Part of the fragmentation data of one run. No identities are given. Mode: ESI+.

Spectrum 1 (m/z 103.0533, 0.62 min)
95.0538 ... 7
103.0530 ... 100

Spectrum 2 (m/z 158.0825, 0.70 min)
87.0243 ... 4
100.9550 ... 5
106.9915 ... 16
112.0740 ... 16
113.0260 ... 4
116.9790 ... 12
125.0012 ... 4
126.9557 ... 6
127.0865 ... 7
128.9494 ... 15
130.0834 ... 4
140.0684 ... 5
141.9534 ... 5
158.0809 ... 100

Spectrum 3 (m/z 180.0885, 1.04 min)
84.0763 ... 9
130.0843 ... 6
138.0566 ... 7
139.9641 ... 15
156.9790 ... 10
157.9749 ... 6
161.9449 ... 10
162.0058 ... 6
162.0571 ... 12
165.0680 ... 6
174.9843 ... 6
180.0867 ... 100

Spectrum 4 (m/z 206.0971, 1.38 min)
118.0639 ... 13
123.9900 ... 3
130.0822 ... 3
143.0723 ... 9
144.0779 ... 11
146.0596 ... 51
147.0536 ... 3
155.0917 ... 3
159.0942 ... 5
170.0623 ... 7
186.7937 ... 4
188.0705 ... 100
189.0076 ... 4
189.0705 ... 4
197.9261 ... 3

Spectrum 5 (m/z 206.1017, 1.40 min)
97.9893 ... 2
102.0559 ... 3
115.0529 ... 2
117.0555 ... 2
118.0638 ... 9
130.0685 ... 2
132.0793 ... 2
142.0661 ... 3
143.0746 ... 5
144.0775 ... 4
146.0604 ... 40
147.0613 ... 6
159.0893 ... 7
160.0764 ... 2
160.0941 ... 3
170.0607 ... 7
174.0310 ... 2
182.9761 ... 2
188.0280 ... 3
188.0695 ... 100
189.0740 ... 25
191.2031 ... 2

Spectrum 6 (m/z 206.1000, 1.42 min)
106.0406 ... 3
115.0457 ... 2
118.0645 ... 11
130.0642 ... 2
132.0794 ... 3
142.0675 ... 4
144.0794 ... 5
145.0872 ... 3
146.0094 ... 2
146.0597 ... 33
147.0673 ... 3
159.0862 ... 6
170.0593 ... 5
188.0700 ... 100
189.0704 ... 7

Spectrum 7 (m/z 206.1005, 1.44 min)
115.0529 ... 5
117.0516 ... 3
117.0686 ... 3
118.0661 ... 13
128.9428 ... 2
130.0634 ... 4
132.0818 ... 5
135.9271 ... 3
142.0666 ... 9
143.0736 ... 2
144.0816 ... 12
146.0602 ... 40
147.0591 ... 6
159.0923 ... 7
162.0498 ... 2
188.0081 ... 2
188.0701 ... 100
189.0752 ... 10

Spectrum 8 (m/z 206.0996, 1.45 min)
117.0581 ... 3
118.0627 ... 14
132.0797 ... 3
142.0664 ... 5
143.0741 ... 3
144.0436 ... 2
144.0799 ... 5
146.0588 ... 22
155.0608 ... 2
159.0919 ... 6
170.0589 ... 4
188.0707 ... 100
189.0732 ... 13
206.1026 ... 3

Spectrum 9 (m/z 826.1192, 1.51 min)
141.0516 ... 7
146.0358 ... 6
188.0698 ... 13
189.0769 ... 7
205.0668 ... 6
205.1022 ... 45
240.0552 ... 6
288.1278 ... 8
289.0197 ... 7
328.1070 ... 6
507.7792 ... 7
514.1209 ... 7
525.9719 ... 8
540.0103 ... 9
557.2209 ... 6
622.0388 ... 100
622.4509 ... 7
623.0314 ... 23
640.4453 ... 7
659.8934 ... 6
675.8010 ... 8
711.3887 ... 8

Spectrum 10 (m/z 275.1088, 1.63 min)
86.0957 ... 15
87.0976 ... 5
129.1004 ... 18
155.9909 ... 7
157.0960 ... 19
183.9926 ... 9
187.1462 ... 5
212.9489 ... 8
213.9046 ... 8
214.0967 ... 6
215.1391 ... 6
217.1067 ... 6
221.9025 ... 6
223.0941 ... 7
230.1346 ... 5
233.9844 ... 4
252.1217 ... 7
253.0049 ... 6
257.0811 ... 8
275.1070 ... 100

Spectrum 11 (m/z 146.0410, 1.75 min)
74.9490 ... 8
86.0972 ... 6
100.9877 ... 6
113.0379 ... 7
115.0070 ... 7
117.0363 ... 9
121.9656 ... 6
126.0403 ... 20
128.9339 ... 7
130.0755 ... 6
144.0831 ... 10
146.0394 ... 100

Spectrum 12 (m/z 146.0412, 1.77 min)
80.9908 ... 7
91.0216 ... 9
100.9932 ... 6
104.0074 ... 6
104.0296 ... 23
113.0214 ... 8
117.0349 ... 16
122.0175 ... 6
122.0412 ... 8
124.0237 ... 10
126.0450 ... 7
132.9816 ... 9
133.0348 ... 15
136.0157 ... 12
142.0363 ... 9
146.0415 ... 100

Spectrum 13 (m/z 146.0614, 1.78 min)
100.1091 ... 20
100.9900 ... 33
112.0262 ... 46
113.0347 ... 35
117.0374 ... 100
122.0132 ... 21
126.0440 ... 93
131.9625 ... 31
133.0182 ... 54
133.0316 ... 55

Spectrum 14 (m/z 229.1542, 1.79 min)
86.0955 ... 28
87.0863 ... 4
116.0689 ... 100
118.9395 ... 8
137.9648 ... 4
138.0892 ... 4
163.0006 ... 7
163.9428 ... 3
181.9474 ... 7
184.0969 ... 8
186.8891 ... 3
186.9533 ... 5
193.1218 ... 3
197.9666 ... 6
200.9766 ... 6
213.1298 ... 3
229.1564 ... 71

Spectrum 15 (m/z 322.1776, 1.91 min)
113.0684 ... 6
116.0652 ... 7
120.0790 ... 9
120.1259 ... 7
121.0481 ... 5
136.0738 ... 70
138.0776 ... 5
155.0860 ... 5
162.9381 ... 6
164.0703 ... 86
165.0745 ... 13
182.0797 ... 100
183.0820 ... 5
200.1074 ... 7
270.8497 ... 5
273.0005 ... 6
275.0842 ... 6
280.1804 ... 6
296.0886 ... 6
304.0508 ... 7
320.1180 ... 5
320.1432 ... 11

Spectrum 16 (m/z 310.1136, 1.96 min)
75.0431 ... 4
83.0845 ... 4
86.0955 ... 3
87.0569 ... 4
109.0141 ... 4
122.0552 ... 5
147.0619 ... 3
149.0778 ... 5
162.0807 ... 7
164.0925 ... 100
165.0958 ... 16
190.0871 ... 3
205.1054 ... 3
234.9501 ... 4
240.1295 ... 3
260.0861 ... 4
274.0543 ... 5
275.1036 ... 4
285.1026 ... 5
291.1133 ... 3
304.0977 ... 4
310.1141 ... 66

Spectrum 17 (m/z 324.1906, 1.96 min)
124.0717 ... 4
126.0910 ... 4
136.0762 ... 19
160.0753 ... 3
164.0716 ... 64
165.0753 ... 14
166.0849 ... 5
182.0805 ... 100
182.1523 ... 2
183.0833 ... 14
184.0947 ... 2
219.1499 ... 2
233.0612 ... 3
304.1367 ... 3
322.1548 ... 4

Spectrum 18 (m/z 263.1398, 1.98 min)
86.0945 ... 15
87.0418 ... 7
95.0880 ... 7
99.0709 ... 7
110.0666 ... 5
113.0579 ... 4
133.0591 ... 6
143.0462 ... 6
149.0979 ... 7
150.0541 ... 5
154.1307 ... 9
167.0873 ... 6
193.0292 ... 8
219.1208 ... 7
239.9649 ... 6
244.1691 ... 5
244.9368 ... 7
245.1319 ... 5
245.1572 ... 5
246.1327 ... 8
253.1168 ... 6
263.1384 ... 100

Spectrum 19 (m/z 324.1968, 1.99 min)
123.0780 ... 6
126.0891 ... 9
136.0754 ... 27
137.0785 ... 4
164.0689 ... 60
165.0746 ... 14
181.0828 ... 4
182.0809 ... 100
183.0851 ... 25
183.1583 ... 5
184.0841 ... 4
194.0642 ... 4
211.1416 ... 4
225.1284 ... 14
239.9664 ... 4
246.1057 ... 4
254.1587 ... 4
271.0724 ... 5
306.7687 ... 5
322.1450 ... 5
322.1701 ... 4
322.6629 ... 9

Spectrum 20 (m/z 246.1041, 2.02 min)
116.0704 ... 38
120.0797 ... 35
124.0880 ... 25
129.0706 ... 75
132.0841 ... 68
133.1028 ... 49
135.0599 ... 51
149.0550 ... 38
170.0587 ... 25
177.0980 ... 27
184.0718 ... 38
185.0134 ... 65
186.1474 ... 56
201.0958 ... 25
227.0086 ... 30
230.1216 ... 43
231.0991 ... 51
240.1436 ... 62
246.1007 ... 100

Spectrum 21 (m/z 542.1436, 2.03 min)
125.1047 ... 7
161.0685 ... 10
177.0599 ... 7
178.0327 ... 25
203.1010 ... 7
209.0897 ... 9
213.0671 ... 13
227.0763 ... 7
227.1048 ... 12
247.0504 ... 31
248.0576 ... 16
289.0541 ... 9
390.1117 ... 8
408.1241 ... 38
419.3562 ... 11
433.0689 ... 8
470.9751 ... 8
496.6856 ... 8
525.1292 ... 10
539.2625 ... 8
540.1092 ... 10
542.1398 ... 100

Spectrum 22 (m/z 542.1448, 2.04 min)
137.0649 ... 6
161.0684 ... 15
178.0312 ... 28
179.0354 ... 8
184.0469 ... 6
186.0826 ... 6
203.0688 ... 7
215.1457 ... 6
227.0961 ... 6
228.1037 ... 8
245.1099 ... 15
247.0601 ... 17
248.0624 ... 10
248.1056 ... 6
326.1190 ... 12
331.0899 ... 6
390.1159 ... 21
408.1255 ... 34
409.1302 ... 6
410.1294 ... 8
540.2272 ... 9
542.1405 ... 100

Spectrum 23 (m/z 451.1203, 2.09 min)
87.0260 ... 12
129.0932 ... 8
131.0665 ... 10
182.0890 ... 10
186.1201 ... 9
213.0565 ... 8
214.1188 ... 15
238.0585 ... 8
240.1120 ... 13
247.1432 ... 9
271.0311 ... 8
275.1508 ... 8
300.1593 ... 8
307.0490 ... 8
317.1248 ... 12
392.9490 ... 8
429.9893 ... 12
431.1477 ... 9
433.1635 ... 8
435.7216 ... 9
447.6674 ... 8
451.1268 ... 100

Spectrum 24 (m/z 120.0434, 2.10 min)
78.9810 ... 3
92.0480 ... 15
96.9938 ... 3
118.0865 ... 3
120.0426 ... 100

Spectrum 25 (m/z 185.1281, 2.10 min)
95.0159 ... 9
118.9403 ... 8
126.0899 ... 63
145.9294 ... 11
166.0858 ... 6
168.1042 ... 7
181.9491 ... 6
185.1261 ... 100

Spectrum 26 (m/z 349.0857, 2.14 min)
86.0950 ... 2
157.0198 ... 3
159.0345 ... 7
177.0466 ... 8
203.0565 ... 7
204.0131 ... 3
205.0116 ... 4
221.0695 ... 9
225.0560 ... 2
247.0450 ... 3
247.0884 ... 5
249.0483 ... 5
252.0941 ... 3
262.0177 ... 3
271.1161 ... 3
273.1648 ... 3
291.0772 ... 15
293.0671 ... 5
298.9865 ... 2
309.0370 ... 2
347.1285 ... 3
349.0829 ... 100

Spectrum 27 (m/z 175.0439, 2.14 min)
86.9735 ... 1
87.0471 ... 1
89.0074 ... 1
99.0761 ... 1
100.0438 ... 2
104.0301 ... 1
108.0342 ... 1
111.0203 ... 2
120.0181 ... 1
122.0141 ... 1
124.0296 ... 4
126.0430 ... 9
129.0896 ... 1
131.0300 ... 2
132.0374 ... 1
133.0314 ... 5
135.0502 ... 1
142.0354 ... 3
146.0412 ... 38
155.0469 ... 21
161.0429 ... 2
175.0440 ... 100

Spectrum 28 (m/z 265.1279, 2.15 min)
86.0943 ... 3
87.0424 ... 5
103.0369 ... 28
103.0763 ... 15
111.9791 ... 3
115.9851 ... 3
120.0801 ... 100
121.0832 ... 12
123.0933 ... 5
123.1130 ... 3
131.0720 ... 4
133.0829 ... 3
143.0638 ... 3
147.0646 ... 6
163.0943 ... 3
166.0591 ... 3
203.9981 ... 3
206.1258 ... 4
219.1510 ... 7
220.1537 ... 3
235.1174 ... 5
236.0519 ... 3

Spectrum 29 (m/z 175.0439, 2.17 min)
89.0047 ... 1
91.0503 ... 1
100.1126 ... 1
114.9684 ... 1
115.0073 ... 1
117.0425 ... 2
123.0376 ... 1
124.0274 ... 1
126.0454 ... 5
132.9839 ... 1
133.0327 ... 8
134.0383 ... 1
142.0382 ... 1
146.0409 ... 27
146.1564 ... 1
147.0428 ... 1
147.0686 ... 1
150.0167 ... 1
151.0305 ... 1
155.0458 ... 20
159.0305 ... 2
175.0438 ... 100

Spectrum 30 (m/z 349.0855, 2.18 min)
86.0978 ... 2
116.0683 ... 3
145.0148 ... 3
152.0873 ... 3
157.0168 ... 3
159.0341 ... 3
177.0426 ... 6
195.0560 ... 3
203.0595 ... 8
221.0664 ... 9
233.0701 ... 3
247.0453 ... 5
247.0880 ... 3
265.0881 ... 3
276.1142 ... 3
289.1550 ... 3
291.0754 ... 12
293.6973 ... 2
317.8845 ... 3
347.1472 ... 3
347.1674 ... 4
349.0855 ... 100

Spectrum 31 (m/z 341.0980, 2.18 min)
86.0943 ... 22
88.0371 ... 9
110.0297 ... 9
119.0689 ... 8
163.0990 ... 12
173.0908 ... 9
176.0588 ... 15
177.0329 ... 12
177.0646 ... 12
195.0895 ... 11
200.1348 ... 9
223.1025 ... 10
251.1641 ... 9
267.0947 ... 10
280.9933 ... 16
295.0917 ... 60
298.0299 ... 9
316.0170 ... 8
321.1148 ... 9
335.0195 ... 12
339.1741 ... 10
341.1015 ... 100

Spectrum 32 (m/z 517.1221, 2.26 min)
142.0771 ... 16
143.0834 ... 8
161.0981 ... 15
187.0840 ... 7
205.1027 ... 6
223.0409 ... 8
240.8095 ... 8
241.0535 ... 100
242.0580 ... 20
242.0857 ... 6
259.0658 ... 10
277.0754 ... 15
293.1160 ... 6
355.1620 ... 6
365.1100 ... 8
366.6820 ... 7
400.0618 ... 6
502.1820 ... 7
509.2416 ... 7
515.1957 ... 6
515.2860 ... 9
517.1276 ... 9

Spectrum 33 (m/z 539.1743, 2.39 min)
133.1015 ... 4
136.0735 ... 4
187.0974 ... 4
204.0997 ... 4
207.2424 ... 4
302.1362 ... 4
315.0930 ... 4
332.9529 ... 5
333.0429 ... 5
341.2096 ... 5
375.1975 ... 5
378.0928 ... 4
395.7042 ... 4
398.2193 ... 4
419.2245 ... 17
438.0359 ... 4
457.8222 ... 7
481.1381 ... 4
518.9679 ... 4
519.3364 ... 4
537.2245 ... 8
539.1743 ... 100

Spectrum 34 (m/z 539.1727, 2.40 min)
142.9424 ... 5
143.0742 ... 4
147.1114 ... 4
148.0954 ... 4
172.0724 ... 4
220.1134 ... 4
234.1269 ... 4
243.1012 ... 5
252.0994 ... 4
285.1004 ... 4
312.9948 ... 4
327.1377 ... 6
375.1706 ... 4
382.1720 ... 5
399.1205 ... 5
419.2250 ... 18
439.2205 ... 5
457.0807 ... 5
536.1666 ... 6
537.1367 ... 6
537.1884 ... 4
539.1727 ... 100

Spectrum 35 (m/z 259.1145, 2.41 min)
96.0418 ... 5
128.0919 ... 9
147.1125 ... 5
153.1034 ... 5
165.0780 ... 6
181.0973 ... 5
183.1145 ... 5
187.9270 ... 5
194.9830 ... 7
195.1492 ... 23
218.0197 ... 9
224.1411 ... 7
231.0858 ... 5
234.0138 ... 8
238.0928 ... 8
239.1465 ... 7
241.1526 ... 12
259.1170 ... 100

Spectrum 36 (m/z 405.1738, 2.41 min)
83.0857 ... 15
86.0973 ... 15
116.0694 ... 11
133.0758 ... 10
165.1150 ... 11
191.1096 ... 12
207.1248 ... 14
249.1142 ... 11
250.1171 ... 10
271.0500 ... 9
281.9702 ... 10
297.0357 ... 12
319.1299 ... 12
327.1617 ... 13
338.0830 ... 10
347.1619 ... 13
350.7182 ... 11
355.6591 ... 12
386.2235 ... 13
402.2547 ... 10
403.1728 ... 10
405.1727 ... 100

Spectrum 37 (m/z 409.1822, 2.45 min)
86.0924 ... 3
172.1300 ... 2
276.1114 ... 2
319.1364 ... 4
342.6813 ... 2
349.1778 ... 15
350.1840 ... 2
407.1880 ... 100
409.1816 ... 83

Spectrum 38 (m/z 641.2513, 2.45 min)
89.0591 ... 10
133.0846 ... 29
156.0119 ... 11
177.1119 ... 9
271.0320 ... 12
272.0330 ... 3
273.0294 ... 2
283.1747 ... 3
327.1977 ... 3
371.2275 ... 100
372.2318 ... 23
373.2423 ... 2

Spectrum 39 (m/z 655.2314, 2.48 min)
89.0578 ... 7
103.0381 ... 12
131.0692 ... 3
133.0850 ... 11
147.0660 ... 4
156.0107 ... 17
177.1122 ... 5
191.0902 ... 3
235.1163 ... 3
271.0323 ... 28
272.0331 ... 3
339.2027 ... 3
367.1960 ... 2
385.2065 ... 100
386.2091 ... 16
387.2102 ... 2

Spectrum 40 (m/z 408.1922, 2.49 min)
349.1837 ... 52
350.1864 ... 9
408.1927 ... 100

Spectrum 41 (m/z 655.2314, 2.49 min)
89.0585 ... 7
103.0366 ... 11
131.0717 ... 3
133.0858 ... 15
156.0103 ... 15
163.0958 ... 2
177.1107 ... 6
191.0910 ... 2
271.0306 ... 31
339.2006 ... 3
367.1952 ... 2
385.2068 ... 100
386.2091 ... 16
387.2158 ... 2

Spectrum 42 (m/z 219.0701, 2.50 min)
120.0239 ... 1
126.0432 ... 4
133.0127 ... 1
133.0314 ... 2
137.0379 ... 1
139.0519 ... 9
145.0130 ... 1
146.0408 ... 14
147.0441 ... 1
148.0550 ... 1
155.0472 ... 7
159.0480 ... 5
160.0573 ... 1
161.0639 ... 8
168.0540 ... 25
177.0426 ... 3
181.0614 ... 4
190.0678 ... 24
191.0703 ... 1
195.0553 ... 1
207.0553 ... 1
219.0703 ... 100

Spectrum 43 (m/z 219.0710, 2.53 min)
87.0753 ... 1
115.0049 ... 2
117.0379 ... 5
126.0451 ... 7
133.0324 ... 2
135.0454 ... 1
139.0525 ... 9
146.0405 ... 11
148.0582 ... 3
152.0584 ... 2
155.0488 ... 4
161.0258 ... 1
161.0650 ... 14
168.0550 ... 24
168.0952 ... 1
177.0538 ... 2
179.9466 ... 1
181.0625 ... 7
190.0674 ... 26
192.0634 ... 2
207.0504 ... 2
219.0711 ... 100

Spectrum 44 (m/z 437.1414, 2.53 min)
159.0311 ... 3
177.0442 ... 2
189.0438 ... 2
207.0560 ... 2
221.0690 ... 3
223.1095 ... 1
225.1106 ... 1
233.0720 ... 3
247.0870 ... 1
251.0800 ... 1
277.0928 ... 2
291.0999 ... 2
346.0477 ... 1
348.1993 ... 1
375.1647 ... 1
379.1264 ... 7
379.1942 ... 1
399.2697 ... 1
435.0805 ... 1
435.1363 ... 2
435.2230 ... 6
437.1396 ... 100

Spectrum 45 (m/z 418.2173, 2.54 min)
87.0421 ... 8
89.0577 ... 10
103.0379 ... 82
103.0740 ... 9
104.0406 ... 5
133.0833 ... 6
147.0652 ... 14
147.1009 ... 5
163.0961 ... 6
191.0897 ... 20
207.1199 ... 5
235.1180 ... 22
279.1445 ... 13
305.1571 ... 15
323.1716 ... 8
353.1799 ... 47
354.1825 ... 11
363.1632 ... 100
399.1860 ... 84
400.1912 ... 14
401.1910 ... 5
416.2122 ... 39

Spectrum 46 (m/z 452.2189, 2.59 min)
393.2100 ... 61
394.2130 ... 11
452.2187 ... 100

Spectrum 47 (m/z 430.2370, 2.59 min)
87.0429 ... 20
89.0584 ... 68
103.0378 ... 100
104.0411 ... 5
131.0698 ... 15
133.0853 ... 83
134.0891 ... 6
147.0643 ... 22
163.0956 ... 7
175.0961 ... 14
177.1119 ... 40
178.1156 ... 4
191.0913 ... 19
207.1230 ... 10
219.1233 ... 5
221.1384 ... 10
235.1178 ... 17
279.1434 ... 6
383.2276 ... 10
411.2226 ... 5
415.2534 ... 8
430.2366 ... 20

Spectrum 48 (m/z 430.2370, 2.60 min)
87.0425 ... 17
89.0584 ... 58
103.0379 ... 100
104.0414 ... 5
131.0694 ... 13
133.0854 ... 78
134.0886 ... 6
147.0649 ... 25
163.0957 ... 7
175.0967 ... 14
177.1119 ... 46
191.0915 ... 20
207.1227 ... 10
219.1228 ... 5
221.1384 ... 15
235.1178 ... 21
265.1646 ... 5
279.1447 ... 7
383.2283 ... 10
385.2073 ... 4
411.2227 ... 5
430.2370 ... 17

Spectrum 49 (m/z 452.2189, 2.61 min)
393.2103 ... 55
394.2133 ... 10
452.2191 ... 100

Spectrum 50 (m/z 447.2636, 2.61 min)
87.0427 ... 8
89.0584 ... 25
103.0378 ... 39
104.0412 ... 3
131.0693 ... 6
133.0852 ... 28
134.0882 ... 2
147.0646 ... 8
175.0963 ... 4
177.1121 ... 15
191.0913 ... 9
221.1386 ... 5
235.1178 ... 8
279.1435 ... 3
323.1706 ... 2
383.2273 ... 5
393.2105 ... 28
411.2234 ... 3
429.2335 ... 100
430.2359 ... 21
431.2349 ... 5
447.2635 ... 13

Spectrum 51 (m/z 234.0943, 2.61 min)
126.0440 ... 3
133.0155 ... 1
139.0511 ... 12
145.0191 ... 4
146.0412 ... 4
148.0548 ... 2
152.0589 ... 4
155.0469 ... 1
159.0464 ... 3
161.0638 ... 15
163.0281 ... 4
168.0566 ... 2
174.0760 ... 3
183.0776 ... 15
189.0454 ... 1
190.0661 ... 2
196.0856 ... 2
203.0752 ... 3
205.0913 ... 17
206.0926 ... 2
212.0803 ... 3
234.0946 ... 100

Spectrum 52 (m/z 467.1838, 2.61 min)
349.1840 ... 4
407.1890 ... 17
408.1931 ... 3
465.1945 ... 100
467.1894 ... 11

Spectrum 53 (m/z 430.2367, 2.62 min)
87.0427 ... 19
89.0583 ... 60
103.0378 ... 100
104.0419 ... 5
131.0698 ... 11
133.0852 ... 70
134.0902 ... 6
147.0648 ... 19
163.0970 ... 5
175.0960 ... 16
177.1119 ... 40
178.1155 ... 5
191.0911 ... 22
207.1235 ... 8
221.1388 ... 11
235.1176 ... 20
265.1645 ... 5
279.1437 ... 5
383.2258 ... 10
385.2073 ... 4
411.2224 ... 5
430.2363 ... 16

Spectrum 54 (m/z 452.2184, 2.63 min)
393.2099 ... 48
394.2129 ... 9
452.2191 ... 100

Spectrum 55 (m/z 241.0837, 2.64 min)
103.0363 ... 2
115.0076 ... 3
130.0454 ... 2
139.0516 ... 14
145.0165 ... 1
146.0409 ... 17
152.0600 ... 2
155.0508 ... 2
159.0493 ... 11
161.0659 ... 10
163.0288 ... 3
168.0559 ... 19
177.0417 ... 2
181.0603 ... 6
183.0778 ... 6
190.0678 ... 17
203.0759 ... 16
207.0538 ... 4
212.0807 ... 15
218.0801 ... 3
233.0701 ... 3
241.0837 ... 100

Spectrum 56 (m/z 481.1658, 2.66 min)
167.0715 ... 1
176.0685 ... 1
189.0443 ... 2
233.0712 ... 2
247.0856 ... 2
251.0811 ... 2
277.0972 ... 1
291.1181 ... 1
298.1415 ... 1
350.2040 ... 2
361.1762 ... 1
363.1760 ... 1
393.2173 ... 4
394.2139 ... 1
407.1930 ... 1
423.1478 ... 3
423.2249 ... 3
467.1750 ... 2
478.2216 ... 1
479.2051 ... 1
479.2548 ... 3
481.1658 ... 100

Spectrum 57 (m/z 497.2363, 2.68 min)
363.1626 ... 2
407.1908 ... 7
408.1931 ... 2
437.2338 ... 13
438.2422 ... 4
495.2402 ... 100
497.2343 ... 82

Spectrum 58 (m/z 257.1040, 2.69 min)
130.0429 ... 17
138.0317 ... 42
146.0405 ... 26
147.0369 ... 40
160.0477 ... 22
161.0620 ... 57
178.9925 ... 19
182.0586 ... 41
183.0804 ... 46
183.2328 ... 15
196.0886 ... 15
198.0892 ... 18
203.0694 ... 30
205.0187 ... 18
205.0930 ... 39
207.0453 ... 19
225.0910 ... 18
227.1053 ... 25
233.0686 ... 21
249.0418 ... 26
251.0784 ... 20
257.1027 ... 100

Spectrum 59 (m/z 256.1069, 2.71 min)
139.0507 ... 6
145.0167 ... 4
146.0419 ... 5
152.0598 ... 4
155.0480 ... 2
159.0495 ... 5
161.0647 ... 14
163.0291 ... 2
168.0555 ... 4
174.0738 ... 7
181.0634 ... 3
183.0764 ... 12
189.0419 ... 4
196.0850 ... 5
203.0744 ... 3
205.0906 ... 15
207.0526 ... 4
227.1047 ... 11
233.0703 ... 3
234.0928 ... 2
251.0809 ... 2
256.1070 ... 100

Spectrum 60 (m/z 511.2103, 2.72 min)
393.2098 ... 5
451.2152 ... 16
452.2177 ... 3
509.2202 ... 100
511.2114 ... 37

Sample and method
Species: Homo sapiens
Acquired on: maXis impact HD
Sample: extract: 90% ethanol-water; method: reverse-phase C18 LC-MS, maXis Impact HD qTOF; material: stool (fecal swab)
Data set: American Gut Phase 1 - Metabolomics
Keywords: human, stool, fecal, metabolome
Repository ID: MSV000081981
